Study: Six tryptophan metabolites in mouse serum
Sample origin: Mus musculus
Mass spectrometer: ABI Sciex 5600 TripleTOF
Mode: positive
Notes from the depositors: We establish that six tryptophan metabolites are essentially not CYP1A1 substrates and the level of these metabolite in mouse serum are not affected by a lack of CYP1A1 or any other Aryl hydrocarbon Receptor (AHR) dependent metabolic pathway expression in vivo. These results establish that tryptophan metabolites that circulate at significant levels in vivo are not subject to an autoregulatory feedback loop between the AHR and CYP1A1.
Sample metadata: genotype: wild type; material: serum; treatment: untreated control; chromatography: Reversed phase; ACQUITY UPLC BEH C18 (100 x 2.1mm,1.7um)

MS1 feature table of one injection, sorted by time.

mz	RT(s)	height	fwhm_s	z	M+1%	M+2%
533.3404	882	9.5e3	10	1	48	-
272.6667	882	5.5e3	12	2	57	-
810.4932	882	5.4e3	7	-	-	-
560.3122	882	4.0e3	10	-	-	-
288.6412	882	3.9e3	10	-	-	-
553.3288	882	3.7e3	14	-	-	-
543.3971	882	2.7e3	17	-	-	-
531.3300	882	2.5e3	17	-	-	-
545.8822	882	2.0e3	17	-	-	-
480.3447	884	2.0e4	14	-	-	-
572.3698	884	1.9e4	10	1	33	-
548.3716	884	1.6e4	7	-	-	-
438.2979	884	7.2e3	7	-	-	-
566.4169	884	3.4e3	10	-	-	-
606.3081	884	2.7e3	14	-	-	-
567.4191	884	2.7e3	14	-	-	-
624.2856	884	2.6e3	12	-	-	-
644.2620	884	2.5e3	17	-	-	-
482.3607	886	1.3e5	10	1	31	7
504.3435	886	3.1e4	10	1	32	-
523.8644	886	1.9e3	12	-	-	-
590.3815	891	5.0e3	7	-	-	-
465.2831	891	2.4e3	7	1	30	-
425.2915	891	2.2e3	12	-	-	-
124.9642	891	1.8e3	88	-	-	-
510.3559	893	7.1e4	14	-	-	-
532.3374	893	1.5e4	21	-	-	-
676.4187	893	2.0e3	14	-	-	-
609.3400	898	8.9e3	10	-	-	-
506.3242	898	6.9e3	10	1	31	-
333.2788	898	5.0e3	14	1	24	-
604.3842	898	4.4e3	10	1	48	31
548.3706	901	1.5e5	10	1	30	7
570.3530	901	3.2e4	10	1	32	-
302.6495	901	3.1e3	7	-	-	-
464.3126	901	2.9e3	10	-	-	-
510.3550	903	3.7e5	7	1	23	5
284.2946	903	1.0e4	17	1	25	-
468.3082	903	7.7e3	12	1	33	-
599.3888	903	2.2e3	12	-	-	-
